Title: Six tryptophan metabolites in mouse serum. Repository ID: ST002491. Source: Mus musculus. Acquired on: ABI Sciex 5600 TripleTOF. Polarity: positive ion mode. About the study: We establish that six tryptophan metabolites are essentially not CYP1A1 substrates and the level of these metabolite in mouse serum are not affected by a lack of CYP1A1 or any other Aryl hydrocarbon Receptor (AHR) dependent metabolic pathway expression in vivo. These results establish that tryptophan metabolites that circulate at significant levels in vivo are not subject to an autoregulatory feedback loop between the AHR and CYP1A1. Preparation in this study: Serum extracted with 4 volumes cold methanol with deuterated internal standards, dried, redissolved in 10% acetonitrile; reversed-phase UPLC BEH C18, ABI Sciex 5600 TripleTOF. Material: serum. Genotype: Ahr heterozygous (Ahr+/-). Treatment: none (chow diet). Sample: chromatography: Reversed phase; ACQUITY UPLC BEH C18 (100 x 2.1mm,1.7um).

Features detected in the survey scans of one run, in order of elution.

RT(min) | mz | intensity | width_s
11.01 | 439.1935 | 3.1e2 | 16
11.05 | 785.4866 | 8.5e2 | 13
11.05 | 800.3994 | 8.3e2 | 13
11.05 | 376.2036 | 7.3e2 | 21
11.05 | 429.2559 | 7.3e2 | 13
11.05 | 371.2559 | 5.7e2 | 31
11.05 | 561.3564 | 4.6e2 | 16
11.05 | 479.2652 | 4.4e2 | 13
11.05 | 266.1722 | 4.4e2 | 28
11.05 | 426.1846 | 4.2e2 | 8
11.05 | 504.7623 | 4.2e2 | 18
11.05 | 278.6075 | 4.1e2 | 18
11.05 | 382.2246 | 4.0e2 | 13
11.05 | 359.2041 | 3.9e2 | 26
11.05 | 564.9102 | 3.7e2 | 18
11.05 | 822.3766 | 3.6e2 | 10
11.05 | 411.2293 | 3.6e2 | 23
11.05 | 563.3345 | 3.4e2 | 18
11.05 | 162.0756 | 3.2e2 | 34
11.05 | 545.0136 | 3.2e2 | 18
11.05 | 502.2539 | 3.2e2 | 10
11.05 | 268.6034 | 2.8e2 | 18
11.05 | 128.9509 | 2.5e2 | 21
11.05 | 261.1109 | 2.5e2 | 26
11.05 | 484.2769 | 2.4e2 | 23
11.05 | 223.1327 | 2.2e2 | 21
11.05 | 526.2895 | 2.1e2 | 16
11.10 | 392.2287 | 1.5e3 | 16
11.10 | 420.2579 | 1.4e3 | 18
11.10 | 613.2439 | 9.5e2 | 18
11.10 | 267.0976 | 8.4e2 | 21
11.10 | 404.2370 | 6.0e2 | 18
11.10 | 615.2403 | 5.8e2 | 16
11.10 | 637.1925 | 4.7e2 | 18
11.10 | 522.8911 | 4.5e2 | 13
11.10 | 584.0720 | 4.1e2 | 16
11.10 | 351.2166 | 3.8e2 | 13
11.10 | 295.1474 | 3.8e2 | 21
11.10 | 518.2236 | 3.7e2 | 26
11.10 | 321.1654 | 3.6e2 | 26
11.10 | 358.1943 | 3.5e2 | 18
11.10 | 611.2232 | 3.5e2 | 18
11.10 | 551.3195 | 3.5e2 | 26
11.10 | 305.1726 | 2.8e2 | 18
11.10 | 821.3798 | 2.4e2 | 23
11.10 | 803.9028 | 2.2e2 | 16
11.10 | 122.9638 | 1.7e2 | 49
11.10 | 736.5039 | 1.6e2 | 13
11.14 | 229.1429 | 1.5e3 | 13
11.14 | 277.1408 | 1.4e3 | 13
11.14 | 428.1122 | 8.2e2 | 13
11.14 | 237.1504 | 8.2e2 | 13
11.14 | 285.1086 | 7.9e2 | 18
11.14 | 275.1273 | 7.6e2 | 13
11.14 | 426.2469 | 5.5e2 | 21
11.14 | 521.2680 | 3.1e2 | 21
11.14 | 536.2696 | 3.0e2 | 34
11.14 | 325.1979 | 2.4e2 | 21
11.14 | 415.2609 | 2.2e2 | 16
11.14 | 276.6066 | 2.1e2 | 26
11.14 | 323.0749 | 1.8e2 | 26
11.18 | 283.1519 | 1.4e3 | 18
11.18 | 209.1158 | 9.7e2 | 8
11.18 | 462.1967 | 9.5e2 | 8
11.18 | 423.7723 | 3.5e2 | 21
11.18 | 404.2698 | 1.8e2 | 16
11.22 | 430.2938 | 1.4e3 | 8
11.22 | 488.2964 | 1.2e3 | 13
11.22 | 243.1586 | 1.1e3 | 13
11.27 | 923.5697 | 1.2e3 | 13
11.27 | 383.1650 | 1.1e3 | 13
11.27 | 469.2377 | 1.0e3 | 16
11.27 | 453.2080 | 8.5e2 | 21
11.27 | 455.2236 | 8.3e2 | 21
11.27 | 171.1375 | 5.2e2 | 8
11.27 | 437.2696 | 2.7e2 | 18
11.27 | 413.2151 | 2.1e2 | 10
11.27 | 89.9394 | 1.8e2 | 65
11.31 | 427.1613 | 5.7e2 | 10
11.31 | 873.5343 | 5.4e2 | 23
11.31 | 445.7832 | 4.8e2 | 18
11.31 | 355.1720 | 3.2e2 | 31
11.31 | 426.2806 | 2.9e2 | 13
11.31 | 283.1884 | 2.8e2 | 21
11.31 | 426.7828 | 2.7e2 | 13
11.31 | 140.0679 | 2.6e2 | 106
11.31 | 433.2416 | 2.4e2 | 26
11.31 | 448.7651 | 2.1e2 | 18
11.31 | 56.0116 | 1.8e2 | 78
11.31 | 190.9318 | 1.7e2 | 13
11.31 | 208.9434 | 1.4e2 | 16
11.35 | 309.1672 | 1.1e3 | 23
11.35 | 470.2772 | 5.1e2 | 18
11.35 | 467.7997 | 2.4e2 | 21
11.40 | 448.2629 | 7.9e2 | 21
11.40 | 492.2886 | 6.0e2 | 23
11.40 | 574.3116 | 4.2e2 | 21
11.44 | 426.2508 | 7.7e2 | 21
11.48 | 337.2524 | 1.2e3 | 13
11.48 | 514.3006 | 5.6e2 | 10
11.48 | 832.5804 | 5.6e2 | 16
11.48 | 623.3925 | 3.6e2 | 18
11.48 | 293.1723 | 1.5e2 | 34
11.48 | 244.1901 | 1.3e2 | 18
11.53 | 455.3148 | 8.6e2 | 13
11.53 | 473.3241 | 8.3e2 | 18
11.53 | 409.1819 | 4.8e2 | 10
11.53 | 401.2147 | 4.3e2 | 41
11.53 | 447.2571 | 4.2e2 | 21
11.53 | 281.1721 | 4.1e2 | 13
11.53 | 651.3891 | 3.7e2 | 13
11.53 | 667.4199 | 3.7e2 | 13
11.53 | 321.1662 | 3.6e2 | 16
11.53 | 536.8171 | 3.4e2 | 10
11.53 | 351.1778 | 3.4e2 | 10
11.53 | 492.7946 | 2.8e2 | 16
11.53 | 511.8246 | 2.5e2 | 13
11.53 | 233.1148 | 2.2e2 | 13
11.53 | 917.5548 | 2.2e2 | 21
11.53 | 236.1623 | 1.9e2 | 28
11.53 | 477.2706 | 1.8e2 | 18
11.57 | 158.9608 | 1.0e3 | 91
11.57 | 275.1260 | 4.9e2 | 8
11.57 | 534.3313 | 4.3e2 | 13
11.57 | 503.3067 | 4.2e2 | 18
11.57 | 401.2192 | 3.0e2 | 23
11.57 | 522.2914 | 2.2e2 | 21
11.57 | 117.9341 | 2.1e2 | 65
11.57 | 533.8383 | 1.9e2 | 16
11.57 | 321.1325 | 1.8e2 | 31
11.57 | 511.3040 | 9.4e1 | 28
11.61 | 181.0855 | 1.9e3 | 10
11.61 | 383.2037 | 9.9e2 | 16
11.61 | 457.3298 | 8.0e2 | 16
11.61 | 552.3268 | 5.4e2 | 26
11.61 | 755.4730 | 4.8e2 | 18
11.61 | 711.4491 | 4.1e2 | 13
11.61 | 367.2140 | 3.9e2 | 18
11.61 | 558.3295 | 2.8e2 | 21
11.66 | 112.9554 | 6.5e2 | 80
11.66 | 71.9288 | 1.2e2 | 21
11.66 | 190.9335 | 1.1e2 | 21
11.70 | 290.1380 | 2.1e2 | 21
11.70 | 55.0097 | 1.7e2 | 54
11.70 | 53.0133 | 1.3e2 | 65
11.70 | 55.9339 | 9.1e1 | 16
11.74 | 371.2058 | 1.7e3 | 10
11.74 | 334.2586 | 1.4e3 | 13
11.74 | 158.1534 | 5.8e2 | 16
11.74 | 333.1644 | 4.5e2 | 16
11.74 | 185.1159 | 4.1e2 | 10
11.74 | 139.1108 | 1.8e2 | 16
11.79 | 251.1248 | 1.4e3 | 10
11.79 | 389.2634 | 5.0e2 | 18
11.79 | 433.2583 | 4.3e2 | 18
11.79 | 255.1939 | 3.1e2 | 8
11.79 | 800.5031 | 2.8e2 | 10
11.79 | 799.4990 | 2.7e2 | 16
11.79 | 211.1332 | 2.2e2 | 44
11.79 | 378.2406 | 2.0e2 | 13
11.79 | 215.1258 | 1.3e2 | 21
11.79 | 485.2777 | 1.1e2 | 18
11.79 | 223.1679 | 7.6e1 | 10
11.83 | 355.2083 | 1.5e3 | 18
11.83 | 255.1584 | 1.5e3 | 8
11.83 | 453.2081 | 9.1e2 | 10
11.83 | 455.2697 | 5.1e2 | 21
11.83 | 400.2546 | 1.7e2 | 18
11.83 | 489.3066 | 1.7e2 | 28
11.83 | 249.1477 | 1.7e2 | 10
11.83 | 411.2756 | 1.6e2 | 13
11.83 | 159.9636 | 1.2e2 | 18
11.83 | 408.7660 | 1.2e2 | 13
11.83 | 184.0567 | 9.1e1 | 16
11.83 | 150.1272 | 8.9e1 | 16
11.87 | 277.1410 | 1.6e3 | 10
11.87 | 279.1572 | 1.1e3 | 13
11.87 | 339.1772 | 8.1e2 | 10
11.87 | 427.2087 | 5.7e2 | 8
11.87 | 431.2780 | 5.4e2 | 8
11.87 | 843.5278 | 4.7e2 | 16
11.87 | 466.2903 | 3.3e2 | 16
11.87 | 433.2883 | 2.6e2 | 10
11.87 | 265.1417 | 2.4e2 | 16
11.87 | 577.3528 | 2.3e2 | 13
11.87 | 430.7778 | 2.3e2 | 16
11.87 | 126.9616 | 2.0e2 | 18
11.87 | 335.1811 | 1.8e2 | 21
11.87 | 411.7471 | 1.7e2 | 13
11.87 | 236.1636 | 1.5e2 | 26
11.87 | 156.9659 | 1.0e2 | 16
11.87 | 90.5064 | 1.0e2 | 16
11.96 | 267.1570 | 1.3e3 | 8
11.96 | 375.2132 | 3.7e2 | 16
11.96 | 474.8071 | 3.5e2 | 16
11.96 | 452.7915 | 3.0e2 | 26
11.96 | 209.1541 | 2.0e2 | 23
12.00 | 275.1864 | 1.9e3 | 26
12.00 | 342.2638 | 1.5e3 | 10
12.00 | 461.2726 | 1.3e3 | 16
